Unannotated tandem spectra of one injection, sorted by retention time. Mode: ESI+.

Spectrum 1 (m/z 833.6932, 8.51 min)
strong (>30%): 829.714 833.694
medium (5-30%): 184.073
weak (<5%): 763.611 811.706 829.548

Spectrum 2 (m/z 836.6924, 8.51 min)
strong (>30%): 829.711 833.590 833.695 836.685
medium (5-30%): 184.072 651.533
weak (<5%): 577.446 650.522 777.600

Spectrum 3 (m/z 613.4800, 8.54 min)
strong (>30%): 593.551 613.481
weak (<5%): 195.036 262.253 263.255 277.217 428.424 578.522 593.290

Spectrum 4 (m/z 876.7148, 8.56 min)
strong (>30%): 876.723
medium (5-30%): 293.211 549.488 577.446 603.461 605.477 631.491 758.224 802.251 802.659 859.701
weak (<5%): 184.074 547.470 561.452 577.513 596.479 613.477 802.541 823.679 825.693 841.693 858.718

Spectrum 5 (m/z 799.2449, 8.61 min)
strong (>30%): 217.018 411.046 605.073 799.248
medium (5-30%): 184.073 587.051 781.082
weak (<5%): 59.064 393.035 429.043

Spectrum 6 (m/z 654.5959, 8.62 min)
strong (>30%): 339.290 355.321 619.565
medium (5-30%): 327.289 341.304 353.306 637.574
weak (<5%): 313.276 367.322 381.338 618.613

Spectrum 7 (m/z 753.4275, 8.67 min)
strong (>30%): 694.679 753.425
medium (5-30%): 579.532 618.619 694.601
weak (<5%): 264.267 379.390 395.315 694.534

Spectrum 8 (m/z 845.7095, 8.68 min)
strong (>30%): 589.481 845.716
medium (5-30%): 277.215 551.502 579.534 694.680 753.425
weak (<5%): 184.073 313.275 379.393 546.420 572.442 618.615 694.498 694.618 721.593 753.557 753.596 787.604 827.716 828.682

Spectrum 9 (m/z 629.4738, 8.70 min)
strong (>30%): 599.502 629.477
medium (5-30%): 293.211 597.485
weak (<5%): 263.237 627.492

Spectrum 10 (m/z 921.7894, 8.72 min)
strong (>30%): 911.734 921.783
medium (5-30%): 601.520 629.476 631.493
weak (<5%): 59.064 893.725

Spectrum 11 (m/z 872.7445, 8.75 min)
strong (>30%): 631.491 872.740
medium (5-30%): 293.212 578.522 589.482 590.486 615.498 616.501 854.733
weak (<5%): 184.073 277.216 575.507 577.517 631.578 748.619

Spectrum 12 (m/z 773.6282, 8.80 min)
strong (>30%): 773.626
medium (5-30%): 383.316 491.372 551.504 603.533 656.582
weak (<5%): 184.072 355.284 369.304 411.351 417.335 435.346 439.377 489.359 579.531 603.433 603.464 656.393 656.502 656.651 755.618 771.183

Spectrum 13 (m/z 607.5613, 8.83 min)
strong (>30%): 573.486 602.512 607.564
weak (<5%): 429.373 565.559 601.508 605.659

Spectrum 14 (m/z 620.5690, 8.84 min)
strong (>30%): 602.512 607.564
medium (5-30%): 573.483 620.572
weak (<5%): 565.552 607.474 607.499

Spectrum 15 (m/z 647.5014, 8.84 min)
strong (>30%): 607.564 647.505
medium (5-30%): 341.306 573.486 602.516 642.603
weak (<5%): 313.273 369.338 607.488 620.400 620.572 625.563

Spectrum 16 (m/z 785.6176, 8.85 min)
strong (>30%): 727.565 785.610
medium (5-30%): 59.064 184.073 197.081 607.560
weak (<5%): 647.503 695.536 709.558

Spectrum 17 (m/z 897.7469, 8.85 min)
strong (>30%): 877.727 897.752
medium (5-30%): 597.488 603.532 615.493 727.563 785.605
weak (<5%): 613.479 617.510 859.719 879.734

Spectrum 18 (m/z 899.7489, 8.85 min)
strong (>30%): 877.728 897.746 899.743
medium (5-30%): 603.535 613.479 615.493 785.613 879.748
weak (<5%): 59.063 277.215 595.460 597.489 605.534 617.502 619.514 629.477 727.557 783.644 881.736

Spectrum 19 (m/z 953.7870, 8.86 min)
strong (>30%): 899.746 953.786
medium (5-30%): 877.729 897.752
weak (<5%): 59.063 603.540 613.483 615.495 617.503 785.610 899.525

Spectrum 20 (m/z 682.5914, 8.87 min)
strong (>30%): 623.502 633.581 649.518
medium (5-30%): 313.271 337.271 339.291 367.321 369.335 383.314 409.332 577.518 664.649 668.616 682.594
weak (<5%): 341.305 381.302 395.350 605.560 623.392 649.593 651.595 668.562

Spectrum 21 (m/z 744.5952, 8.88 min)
strong (>30%): 708.696
medium (5-30%): 409.332 599.501 603.529 708.609
weak (<5%): 197.080 272.922 411.347 435.345 575.501 609.188 632.630 727.568

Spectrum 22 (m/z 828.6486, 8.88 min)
strong (>30%): 599.505 708.694 749.542 749.620
medium (5-30%): 184.073 290.932 385.274 572.472 591.170 603.531 609.196 632.629 634.629 708.614 727.563 744.546 744.587 749.659 811.632
weak (<5%): 411.349 473.200 617.516

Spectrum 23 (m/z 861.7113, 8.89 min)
strong (>30%): 605.476 843.728 861.719
medium (5-30%): 184.073 551.504 830.707
weak (<5%): 293.210 689.639 830.554 830.664

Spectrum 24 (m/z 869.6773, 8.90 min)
strong (>30%): 613.479 867.704
medium (5-30%): 277.216 573.486 575.504 587.467 589.478 605.478 611.465 615.496 673.625 769.634 811.597 843.727 851.711 861.726
weak (<5%): 184.074 574.487 585.445 588.467 614.484 744.467

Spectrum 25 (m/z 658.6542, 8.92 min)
strong (>30%): 264.269 632.632
medium (5-30%): 282.278 614.624 650.472 650.638 658.646
weak (<5%): 252.268 368.387 602.620 650.517

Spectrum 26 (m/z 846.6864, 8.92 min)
strong (>30%): 672.623 846.688
medium (5-30%): 184.073 579.533 632.634 659.596
weak (<5%): 195.036 395.351 614.624 658.645 694.537 694.632 760.596 829.690

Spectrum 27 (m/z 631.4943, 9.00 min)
strong (>30%): 625.517 631.491
medium (5-30%): 293.211 577.514
weak (<5%): 275.200 613.481 629.495

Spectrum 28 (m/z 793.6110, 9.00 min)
strong (>30%): 647.456 793.609
medium (5-30%): 197.080 337.275 423.383 652.538 685.612 720.648
weak (<5%): 339.197 347.174 355.192 441.292 579.534 631.497 647.645 703.632 720.551 729.555 761.576

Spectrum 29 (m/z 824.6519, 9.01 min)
strong (>30%): 647.453 793.609 824.654
medium (5-30%): 197.080 652.534 685.609 720.650
weak (<5%): 138.055 184.073 337.275 339.196 355.188 423.387 441.293 729.569 743.561 761.581 775.595 793.516

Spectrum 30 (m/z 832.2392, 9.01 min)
strong (>30%): 793.612 824.652 832.238
medium (5-30%): 281.051 355.069 647.457 652.530
weak (<5%): 184.074 221.085 295.100 299.061 341.017 355.186 415.040 429.086 503.109 647.655 685.613 720.643 729.571 793.554 824.562

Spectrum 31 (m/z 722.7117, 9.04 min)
strong (>30%): 646.646 722.711
medium (5-30%): 59.063 264.269 369.351 628.635 664.661
weak (<5%): 252.267 282.279 423.350 616.636 664.448

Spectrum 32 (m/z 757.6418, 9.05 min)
strong (>30%): 646.649 722.712 757.642
medium (5-30%): 184.072 264.268 369.346 575.513 628.635 664.663 722.509 722.590 722.626
weak (<5%): 369.359 423.348 425.363 603.539 607.571 616.635 664.458 664.571 705.505 722.463

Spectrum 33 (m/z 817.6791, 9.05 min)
strong (>30%): 184.073 277.215 523.470 561.448 589.481 646.648 722.710 757.556 757.646 759.574
medium (5-30%): 185.077 575.480 601.521 664.669 722.424 722.500 722.525 722.628 757.430 757.484 758.572
weak (<5%): 351.255

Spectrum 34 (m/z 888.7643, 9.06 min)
strong (>30%): 817.696 853.727 888.757
medium (5-30%): 561.451 573.485 575.499 577.512 589.478 591.492 597.484 615.493 871.729
weak (<5%): 261.221 277.216 523.466 576.504 590.484 601.518 614.485 759.567 817.553 835.717

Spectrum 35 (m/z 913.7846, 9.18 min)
strong (>30%): 896.739
medium (5-30%): 277.216 601.517 602.521 613.481 614.484 615.497 616.501 895.730 906.776
weak (<5%): 278.219 577.517 589.482 599.501 605.474 633.508 855.740 871.736

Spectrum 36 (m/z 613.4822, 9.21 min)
strong (>30%): 602.520 613.480
medium (5-30%): 277.216 602.584
weak (<5%): 151.112 179.143

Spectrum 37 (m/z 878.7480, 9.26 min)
strong (>30%): 878.742
medium (5-30%): 551.503 587.466 605.475 736.640 843.705
weak (<5%): 275.200 293.210 313.274 349.237 435.350 437.361 439.379 463.376 575.501 577.520 603.538 701.571 719.599 736.724 747.615 861.718

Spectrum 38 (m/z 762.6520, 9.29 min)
strong (>30%): 762.656
medium (5-30%): 184.073 463.377 465.393 489.392 491.410 573.486 601.518
weak (<5%): 185.077 261.220 263.236 385.271 435.350 467.407 517.428 545.457 547.466 575.501 621.485 629.547 727.616 745.634

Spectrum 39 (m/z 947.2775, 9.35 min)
strong (>30%): 615.495 617.512 897.754 914.775 947.286
medium (5-30%): 601.518 603.533
weak (<5%): 59.063 279.232 599.504 600.504 613.481 616.505 647.526 879.747

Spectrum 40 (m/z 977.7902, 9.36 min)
strong (>30%): 977.791
medium (5-30%): 946.789 947.284
weak (<5%): 59.063 601.509 603.533 615.497 783.570 895.729 897.751 914.774 919.747 947.758 974.688

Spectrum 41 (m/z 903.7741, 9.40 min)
strong (>30%): 903.772
medium (5-30%): 589.481 818.609 845.715
weak (<5%): 59.064 277.217 551.501 886.752 900.911

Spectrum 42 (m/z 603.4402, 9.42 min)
strong (>30%): 197.080 603.439
medium (5-30%): 577.424 577.518
weak (<5%): 149.132 161.132 163.148 175.147 189.164 203.180 215.181 217.194 231.101 237.111 263.128 407.368 507.343 535.378 559.417 571.413 585.430 601.539

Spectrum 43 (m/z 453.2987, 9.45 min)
strong (>30%): 197.081 259.065 441.299
medium (5-30%): 217.017 221.116 237.111 263.131 423.283 435.290 439.285 453.301
weak (<5%): 169.088 189.164 191.070 195.101 203.178 225.120 231.106 231.209 395.305 409.264 439.388

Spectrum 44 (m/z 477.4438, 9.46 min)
strong (>30%): 197.080 455.316 477.443
medium (5-30%): 149.133 237.113 259.064 423.287 441.299 453.297
weak (<5%): 177.165 181.086 195.108 203.179 211.097 219.098 221.116 231.100 235.095 251.131 261.115 273.158 437.305

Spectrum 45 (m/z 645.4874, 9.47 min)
strong (>30%): 615.497 645.486
medium (5-30%): 197.081 277.216 523.379 591.441 591.492
weak (<5%): 237.113 563.406

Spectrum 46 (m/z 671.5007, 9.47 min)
strong (>30%): 197.081 615.495 645.487 671.501
medium (5-30%): 591.436 591.496 613.456
weak (<5%): 203.181 217.198 237.114 509.361 523.381 563.433 627.480 639.473

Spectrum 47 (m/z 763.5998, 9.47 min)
strong (>30%): 615.498 645.486 671.502 763.597
medium (5-30%): 184.074 197.081 591.445
weak (<5%): 461.414 475.424 499.299 591.491 639.480 645.413 653.493 671.394 671.591 671.680 731.576

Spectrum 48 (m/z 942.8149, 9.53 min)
strong (>30%): 601.519 615.497 617.511 914.776
medium (5-30%): 599.505 603.531 613.483 643.527 879.741 897.754 907.771 925.779
weak (<5%): 277.217 597.487 629.547 645.538 771.617 924.760

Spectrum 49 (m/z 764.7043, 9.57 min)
strong (>30%): 463.377 467.409 491.409 575.503 603.535 617.513
medium (5-30%): 263.237 465.394 493.427 519.440 521.455 547.470 549.487 577.521 623.503
weak (<5%): 495.441 579.531 617.179 747.645 762.259

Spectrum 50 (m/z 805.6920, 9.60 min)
strong (>30%): 790.689 805.699
medium (5-30%): 491.409 493.424 517.424 519.442 573.487 575.502 601.518 622.486 746.480 790.557
weak (<5%): 59.063 184.073 545.455 547.470 649.515 745.620 773.668

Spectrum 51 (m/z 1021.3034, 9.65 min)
strong (>30%): 980.276 1021.301
medium (5-30%): 429.087 979.809
weak (<5%): 59.064 299.061 355.069 359.027 503.104

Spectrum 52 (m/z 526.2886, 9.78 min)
strong (>30%): 385.269 526.288
medium (5-30%): 157.103
weak (<5%): 59.065 143.087

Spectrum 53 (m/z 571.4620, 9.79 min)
strong (>30%): 385.272 526.291
medium (5-30%): 526.379 526.430 553.513
weak (<5%): 149.129

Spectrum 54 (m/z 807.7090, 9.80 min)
strong (>30%): 771.641
medium (5-30%): 184.073 597.485 771.513 807.718
weak (<5%): 571.466

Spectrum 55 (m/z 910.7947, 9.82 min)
strong (>30%): 59.063 597.485 599.501
medium (5-30%): 601.512 824.688 825.679 877.724 893.732 894.758 907.870
weak (<5%): 611.454 651.532 824.661 906.881

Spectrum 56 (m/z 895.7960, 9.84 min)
strong (>30%): 597.486 598.490 599.502 600.505 878.730
medium (5-30%): 596.474 602.520 860.720 877.727
weak (<5%): 261.222 263.237 337.274 595.469 601.518 892.924

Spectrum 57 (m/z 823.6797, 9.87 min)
strong (>30%): 823.676
medium (5-30%): 519.441 521.455 545.457 547.471 573.487 575.503 601.516 818.721
weak (<5%): 523.471 543.435 549.486 595.467 801.692 821.073

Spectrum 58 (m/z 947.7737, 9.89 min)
strong (>30%): 899.709 923.760 947.775
weak (<5%): 600.502 601.507 602.512 625.507 923.660

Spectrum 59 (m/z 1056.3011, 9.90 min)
strong (>30%): 1054.296 1056.295
medium (5-30%): 355.070 429.088 923.757 947.775
weak (<5%): 221.084 281.051 299.061 341.021 356.069 357.067 359.027 415.035 430.089 431.086 503.105 504.108 505.103 899.711 923.707 1039.270

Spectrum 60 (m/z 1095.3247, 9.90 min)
strong (>30%): 1056.293 1095.322
medium (5-30%): 355.069 1054.299
weak (<5%): 59.063 299.061 356.070 357.068 429.090 431.087 503.107 505.104 947.772 1039.266 1055.909

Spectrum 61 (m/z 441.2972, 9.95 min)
strong (>30%): 197.080 441.292
medium (5-30%): 95.087 149.135 151.074 171.062 181.090 195.100 221.127 237.113 263.126 309.183
weak (<5%): 165.090 175.149 243.133

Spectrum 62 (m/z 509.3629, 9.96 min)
strong (>30%): 197.080 467.316 509.365
medium (5-30%): 161.130 163.149 181.083 182.063 193.088 195.037 201.166 231.106 237.109 441.294 448.991 449.348 455.273 455.314 467.258 467.380
weak (<5%): 167.072 217.017 437.212

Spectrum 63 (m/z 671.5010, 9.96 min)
strong (>30%): 197.080 509.297 577.425 577.512 671.502
medium (5-30%): 441.306 448.989 467.318 509.049 509.360 509.454 576.520 577.455 577.561
weak (<5%): 175.148 189.164 223.095 409.270 450.986 455.279 455.311 654.582

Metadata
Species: Rattus norvegicus
Preparation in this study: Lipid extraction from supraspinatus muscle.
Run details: material: supraspinatus muscle; setting: left shoulder; time: 0 days after surgery; health: rotator cuff tear
Study: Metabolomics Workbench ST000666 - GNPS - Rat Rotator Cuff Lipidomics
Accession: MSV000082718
